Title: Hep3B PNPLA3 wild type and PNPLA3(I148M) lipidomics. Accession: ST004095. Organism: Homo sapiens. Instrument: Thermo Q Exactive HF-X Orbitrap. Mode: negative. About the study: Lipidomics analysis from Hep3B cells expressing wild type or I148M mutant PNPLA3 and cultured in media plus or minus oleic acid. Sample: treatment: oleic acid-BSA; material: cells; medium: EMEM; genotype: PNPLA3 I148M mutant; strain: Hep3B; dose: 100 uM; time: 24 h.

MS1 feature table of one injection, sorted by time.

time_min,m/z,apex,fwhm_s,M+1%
8.81,610.4459,9.0e4,17,-
8.81,233.9304,6.0e4,27,-
8.81,229.1080,4.8e4,15,-
8.82,430.0691,7.5e4,58,-
8.82,204.9399,4.4e4,7,-
8.82,286.0268,4.0e4,10,-
8.82,271.2280,4.0e4,15,-
8.82,698.6062,4.0e4,14,-
8.82,385.9387,3.9e4,11,-
8.82,204.9702,3.8e4,10,-
8.84,890.5171,6.2e4,16,-
8.84,227.9815,5.8e4,20,-
8.85,719.4886,2.6e5,6,40
8.85,280.9829,6.5e4,20,-
8.85,221.8785,5.7e4,67,-
8.87,214.4915,1.6e5,8,-
8.87,839.6193,1.3e5,11,69
8.87,1085.4519,1.2e5,6,53
8.87,219.8782,9.7e4,50,-
8.87,794.5555,7.2e4,12,-
8.87,1159.4556,6.3e4,9,-
8.87,715.6131,6.1e4,21,-
8.87,691.5559,6.1e4,24,-
8.87,595.3248,5.9e4,11,-
8.87,203.0596,5.9e4,10,-
8.88,681.6150,2.3e5,6,57
8.88,949.4758,1.9e5,9,55
8.88,904.6007,1.7e5,8,70
8.88,407.1687,1.5e5,8,-
8.88,826.4006,1.2e5,6,-
8.88,819.9321,1.1e5,6,-
8.88,812.7231,1.0e5,7,-
8.88,743.4878,8.9e4,8,-
8.88,791.6133,7.7e4,8,-
8.88,903.4771,7.4e4,6,-
8.88,204.8796,7.1e4,12,-
8.88,302.8316,6.8e4,13,-
8.88,234.9293,5.3e4,12,-
8.88,211.0972,4.2e4,22,-
8.90,811.5827,3.3e5,8,48
8.90,249.9636,3.3e5,68,-
8.90,749.6025,3.2e5,10,76
8.90,1640.0436,2.2e5,5,70
8.90,214.4958,2.1e5,5,-
8.90,1023.4811,1.9e5,7,58
8.90,473.2825,1.9e5,7,27
8.90,829.5922,1.7e5,7,54
8.90,819.0869,1.5e5,8,152
8.90,1494.0527,1.1e5,6,97
8.90,904.4925,9.5e4,8,-
8.90,1153.4365,9.2e4,10,-
8.90,895.5491,8.6e4,9,-
8.90,359.0709,7.4e4,47,-
8.90,411.3843,7.2e4,15,-
8.90,204.8846,7.0e4,9,-
8.90,756.5186,6.8e4,9,-
8.90,933.4997,6.5e4,7,-
8.90,221.1544,6.4e4,12,-
8.90,295.2278,5.8e4,12,-
8.90,239.0923,5.5e4,19,-
8.90,215.1285,4.7e4,20,-
8.90,383.3532,4.2e4,17,-
8.91,795.5876,2.9e5,27,58
8.91,620.4508,2.9e5,7,40
8.91,293.1758,2.7e5,9,32
8.91,1017.4621,1.6e5,4,61
8.91,552.4633,1.5e5,6,-
8.91,743.5950,1.4e5,7,59
8.91,481.3323,1.1e5,6,-
8.91,1091.4687,1.1e5,8,66
8.91,1257.7328,7.9e4,5,117
8.91,236.1051,7.4e4,11,-
8.91,224.8800,6.1e4,151,-
8.91,212.8813,5.0e4,6,-
8.91,229.1442,4.8e4,19,-
8.91,311.2228,4.4e4,21,-
8.93,727.6000,1.3e5,7,-
8.93,216.8793,8.6e4,38,-
8.93,743.6349,8.6e4,18,-
8.93,210.8837,7.8e4,14,-
8.93,227.0922,5.4e4,6,-
8.94,787.5227,3.0e5,12,50
8.94,1067.6571,7.3e4,7,-
8.94,275.0763,7.2e4,70,-
8.94,314.1122,7.2e4,27,-
8.96,923.4976,7.2e4,7,-
8.96,917.4802,6.0e4,6,-
8.97,991.4852,3.9e4,8,-
9.00,1354.7848,1.3e5,5,52
9.00,770.5044,5.4e4,11,-
9.00,446.9056,4.8e4,49,-
9.04,378.9184,6.6e4,43,-
9.04,218.8776,4.9e4,23,-
9.05,718.5744,1.4e5,14,-
9.05,857.5242,6.2e4,8,-
9.05,348.9542,5.3e4,12,-
9.05,691.5556,5.2e4,19,41
9.05,815.5611,4.8e4,9,-
9.07,771.5780,9.3e4,19,-
9.07,806.4971,8.0e4,9,59
9.07,737.5805,4.9e4,20,-
9.07,297.0592,4.5e4,26,-
9.08,869.5213,8.8e4,6,46
9.08,760.4896,6.2e4,7,56
9.08,792.5402,4.9e4,19,-
9.08,304.9140,4.6e4,49,-
9.12,387.1029,4.5e4,26,-
9.12,1143.6456,3.7e4,5,-
9.13,749.6008,1.8e5,22,-
9.13,662.4770,4.0e4,16,-
9.13,1153.4737,3.8e4,9,-
9.14,1151.7055,1.4e5,6,58
9.14,790.4850,4.3e4,16,-
9.16,701.5843,2.4e5,34,49
9.16,875.5081,1.1e5,11,43
9.16,820.5689,7.6e4,13,-
9.16,472.0819,3.8e4,12,-
9.17,949.5128,1.3e5,11,50
9.17,943.4964,9.3e4,8,46
9.17,750.6059,9.1e4,17,35
9.17,813.4931,7.7e4,7,50
9.17,1446.0996,6.9e4,10,-
9.17,681.6152,5.9e4,21,-
9.17,735.5200,4.3e4,11,-
9.17,315.2541,4.1e4,16,-
9.17,326.1876,4.0e4,47,-
9.17,356.1440,4.0e4,28,-
9.19,1017.5003,7.1e4,7,-
9.19,868.5712,6.0e4,13,-
9.19,212.9645,5.3e4,44,-
9.19,1079.4713,5.1e4,14,-
9.19,863.5056,4.9e4,10,65
9.21,842.5555,1.1e5,10,39
9.21,769.5053,9.8e4,7,-
9.21,739.6529,5.2e4,9,-
9.21,1085.4882,4.1e4,8,-
9.21,745.1856,4.0e4,9,-
9.21,831.5906,3.9e4,9,-
9.21,821.5760,3.6e4,13,-
9.22,716.5318,5.7e4,10,-
9.22,1447.1045,5.1e4,8,-
9.22,793.5030,4.9e4,5,-
9.22,401.0826,4.9e4,40,-
9.22,762.5405,4.9e4,12,-
9.22,784.5211,4.6e4,9,-
9.22,1147.4592,3.9e4,10,-
9.23,1011.4831,5.7e4,15,-
9.23,745.9179,4.4e4,10,-
9.23,1018.5030,3.8e4,13,-
9.25,657.4991,1.6e5,7,41
9.25,810.5327,8.3e4,10,-
9.27,210.9687,5.1e4,47,-
9.28,1008.6506,3.7e4,5,-
9.30,898.5604,1.7e5,12,70
9.30,559.4005,6.4e4,6,48
9.30,1122.6402,5.0e4,7,-
9.30,811.5370,4.3e4,16,-
9.30,889.5219,4.1e4,7,88
9.31,692.4664,4.0e4,7,-
9.31,520.9103,3.8e4,26,-
9.33,310.9310,6.1e4,27,-
9.34,514.8931,4.3e4,46,-
9.36,940.5674,1.0e5,8,41
9.36,917.5365,3.7e4,14,-
9.37,804.5194,3.3e5,6,55
9.37,1287.7428,8.7e4,6,87
9.37,788.5250,3.9e4,19,-
9.39,839.5062,1.6e5,7,48
9.39,1086.6799,1.5e5,7,55
9.39,810.5067,6.0e4,5,-
9.39,242.9945,4.6e4,11,-
9.40,762.5004,2.0e5,14,27
9.40,916.5325,5.7e4,7,-
9.40,907.4926,4.8e4,10,48
9.40,783.5874,4.3e4,22,-
9.40,368.9614,3.9e4,25,-
9.42,918.5480,5.9e4,10,63
9.43,754.5029,1.1e5,6,45
9.43,742.5480,9.0e4,10,41
9.43,884.4891,5.7e4,18,-
9.43,924.5763,4.5e4,9,-
9.45,771.5662,2.4e5,12,45
9.45,836.5458,9.3e4,17,61
9.45,794.5649,5.0e4,17,-
9.45,689.4957,4.7e4,20,-
9.47,786.5304,4.3e4,16,-
9.50,816.5017,1.5e5,16,43
9.50,369.3374,3.9e4,15,-
9.51,688.4924,1.0e5,20,-
9.51,975.5217,7.5e4,6,38
9.51,608.4515,5.7e4,7,-
9.53,828.4802,5.3e4,16,66
9.53,452.9228,4.3e4,25,-
9.53,706.4667,3.8e4,7,68
9.56,564.4034,1.6e5,7,37
9.56,834.5374,9.4e4,6,36
9.56,869.5200,7.9e4,6,-
9.56,952.4760,4.0e4,12,-
9.57,721.5508,3.3e5,13,43
9.57,710.4772,3.1e5,7,46
